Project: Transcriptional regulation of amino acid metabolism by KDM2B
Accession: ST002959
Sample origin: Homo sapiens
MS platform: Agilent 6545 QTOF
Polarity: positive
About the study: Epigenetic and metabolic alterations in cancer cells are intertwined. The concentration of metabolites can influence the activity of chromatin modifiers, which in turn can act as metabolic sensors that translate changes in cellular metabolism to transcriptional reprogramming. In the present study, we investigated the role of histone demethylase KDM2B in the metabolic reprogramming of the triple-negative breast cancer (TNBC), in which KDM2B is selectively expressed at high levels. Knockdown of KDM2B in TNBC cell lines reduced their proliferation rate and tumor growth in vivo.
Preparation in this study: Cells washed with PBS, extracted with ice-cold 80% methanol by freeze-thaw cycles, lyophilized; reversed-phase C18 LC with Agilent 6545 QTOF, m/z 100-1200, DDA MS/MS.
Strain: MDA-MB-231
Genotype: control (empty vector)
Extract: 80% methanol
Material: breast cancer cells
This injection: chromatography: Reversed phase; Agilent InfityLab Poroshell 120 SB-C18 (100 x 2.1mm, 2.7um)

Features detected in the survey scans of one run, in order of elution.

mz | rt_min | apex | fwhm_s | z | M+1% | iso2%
664.5251 | 15.25 | 1.8e5 | 4 | - | - | -
327.0070 | 15.26 | 3.8e5 | 103 | - | - | -
117.1022 | 15.26 | 3.4e5 | 15 | - | - | -
673.6041 | 15.26 | 2.2e5 | 4 | 1 | 49 | -
299.2572 | 15.26 | 1.9e5 | 8 | - | - | -
189.1260 | 15.26 | 1.7e5 | 3 | - | - | -
147.0437 | 15.28 | 5.0e5 | 4 | - | - | -
221.1168 | 15.29 | 1.3e6 | 5 | 1 | 17 | -
191.0847 | 15.29 | 1.2e6 | 4 | - | - | -
203.1061 | 15.29 | 3.3e5 | 5 | - | - | -
294.2418 | 15.29 | 2.3e5 | 4 | - | - | -
409.1304 | 15.29 | 2.0e5 | 4 | - | - | -
297.0813 | 15.30 | 1.0e6 | 45 | - | - | -
276.2164 | 15.30 | 5.3e5 | 5 | - | - | -
395.4040 | 15.30 | 2.7e5 | 8 | - | - | -
270.2417 | 15.30 | 2.1e5 | 4 | - | - | -
272.2576 | 15.30 | 1.8e5 | 6 | - | - | -
273.2050 | 15.31 | 9.9e5 | 5 | - | - | -
223.0629 | 15.31 | 8.3e5 | 21 | - | - | -
193.1583 | 15.31 | 5.2e5 | 9 | - | - | -
240.2140 | 15.31 | 2.8e5 | 11 | - | - | -
396.4052 | 15.31 | 2.3e5 | 5 | - | - | -
265.2155 | 15.31 | 1.7e5 | 10 | - | - | -
173.1319 | 15.31 | 1.7e5 | 26 | - | - | -
374.3398 | 15.32 | 3.9e5 | 5 | 1 | 28 | -
169.0855 | 15.32 | 3.2e5 | 87 | - | - | -
216.1952 | 15.32 | 3.0e5 | 21 | - | - | -
181.1580 | 15.32 | 2.1e5 | 14 | - | - | -
101.0962 | 15.32 | 2.1e5 | 5 | - | - | -
129.0908 | 15.32 | 1.7e5 | 95 | - | - | -
236.0734 | 15.33 | 9.8e5 | 104 | 1 | 18 | -
282.2055 | 15.33 | 4.3e5 | 3 | - | - | -
117.0908 | 15.33 | 2.6e5 | 6 | - | - | -
411.1223 | 15.34 | 2.7e5 | 5 | - | - | -
242.2107 | 15.36 | 9.4e5 | 23 | - | - | -
297.2887 | 15.37 | 1.0e6 | 12 | - | - | -
172.1518 | 15.37 | 5.4e5 | 168 | - | - | -
167.1062 | 15.37 | 1.9e5 | 68 | - | - | -
288.1950 | 15.38 | 3.5e5 | 69 | 1 | 28 | -
130.9626 | 15.38 | 2.3e5 | 26 | - | - | -
290.1586 | 15.38 | 1.9e5 | 44 | - | - | -
237.1843 | 15.38 | 1.7e5 | 39 | - | - | -
302.2677 | 15.39 | 2.9e5 | 6 | - | - | -
101.0599 | 15.39 | 2.5e5 | 10 | - | - | -
143.0699 | 15.39 | 2.3e5 | 3 | - | - | -
343.1528 | 15.40 | 1.5e6 | 6 | 1 | 20 | -
274.2365 | 15.40 | 1.0e6 | 10 | 1 | 16 | -
251.1997 | 15.40 | 2.4e5 | 15 | - | - | -
388.2105 | 15.40 | 2.3e5 | 6 | - | - | -
418.2448 | 15.40 | 2.0e5 | 4 | - | - | -
458.1799 | 15.41 | 8.7e5 | 4 | 1 | 27 | -
375.2181 | 15.41 | 3.7e5 | 21 | - | - | -
215.1820 | 15.43 | 7.2e5 | 61 | - | - | -
298.0809 | 15.43 | 2.3e5 | 37 | - | - | -
197.1530 | 15.43 | 1.9e5 | 13 | - | - | -
284.2942 | 15.44 | 1.7e5 | 4 | - | - | -
153.0905 | 15.45 | 1.9e5 | 26 | - | - | -
174.1273 | 15.46 | 6.7e5 | 205 | - | - | -
227.1996 | 15.46 | 5.3e5 | 50 | - | - | -
290.2314 | 15.46 | 4.7e5 | 4 | - | - | -
362.2890 | 15.46 | 2.6e5 | 5 | - | - | -
83.0859 | 15.46 | 2.1e5 | 9 | - | - | -
185.1644 | 15.46 | 2.0e5 | 31 | - | - | -
301.2363 | 15.47 | 4.8e5 | 4 | - | - | -
136.1117 | 15.47 | 3.0e5 | 28 | - | - | -
327.2521 | 15.47 | 2.7e5 | 14 | - | - | -
287.2207 | 15.47 | 2.6e5 | 4 | - | - | -
256.2624 | 15.47 | 1.9e5 | 5 | - | - | -
221.1525 | 15.48 | 1.1e6 | 5 | 1 | 13 | -
307.2008 | 15.49 | 1.4e6 | 4 | 1 | 21 | -
452.3207 | 15.49 | 3.2e5 | 4 | - | - | -
281.2467 | 15.49 | 2.4e5 | 12 | - | - | -
288.2520 | 15.51 | 1.1e6 | 4 | 1 | 12 | -
199.1797 | 15.51 | 7.6e5 | 123 | - | - | -
426.3199 | 15.51 | 4.2e5 | 5 | - | - | -
443.1118 | 15.51 | 3.6e5 | 5 | - | - | -
373.3762 | 15.51 | 2.1e5 | 37 | - | - | -
272.2937 | 15.51 | 2.1e5 | 3 | - | - | -
205.1617 | 15.51 | 1.9e5 | 39 | - | - | -
297.2886 | 15.52 | 1.5e6 | 6 | - | - | -
311.3046 | 15.52 | 7.7e5 | 18 | - | - | -
299.2318 | 15.52 | 4.9e5 | 5 | - | - | -
287.2397 | 15.53 | 2.3e5 | 13 | - | - | -
317.2097 | 15.53 | 1.8e5 | 8 | - | - | -
104.1070 | 15.54 | 7.1e5 | 6 | - | - | -
269.2100 | 15.54 | 5.1e5 | 10 | 1 | 21 | -
117.0908 | 15.54 | 2.8e5 | 101 | - | - | -
314.2676 | 15.55 | 2.2e5 | 9 | - | - | -
197.1891 | 15.55 | 1.9e5 | 12 | - | - | -
286.2364 | 15.56 | 9.1e5 | 8 | - | - | -
471.1056 | 15.56 | 3.2e5 | 8 | - | - | -
171.9890 | 15.57 | 3.5e5 | 232 | - | - | -
104.0755 | 15.57 | 2.8e5 | 6 | - | - | -
301.1395 | 15.57 | 2.1e5 | 3 | - | - | -
324.2157 | 15.59 | 1.3e6 | 4 | - | - | -
241.2263 | 15.59 | 6.9e5 | 14 | - | - | -
352.2464 | 15.59 | 1.9e5 | 3 | - | - | -
323.2321 | 15.60 | 1.1e6 | 5 | - | - | -
154.9553 | 15.60 | 9.1e5 | 140 | - | - | -
417.3470 | 15.60 | 2.5e5 | 6 | - | - | -
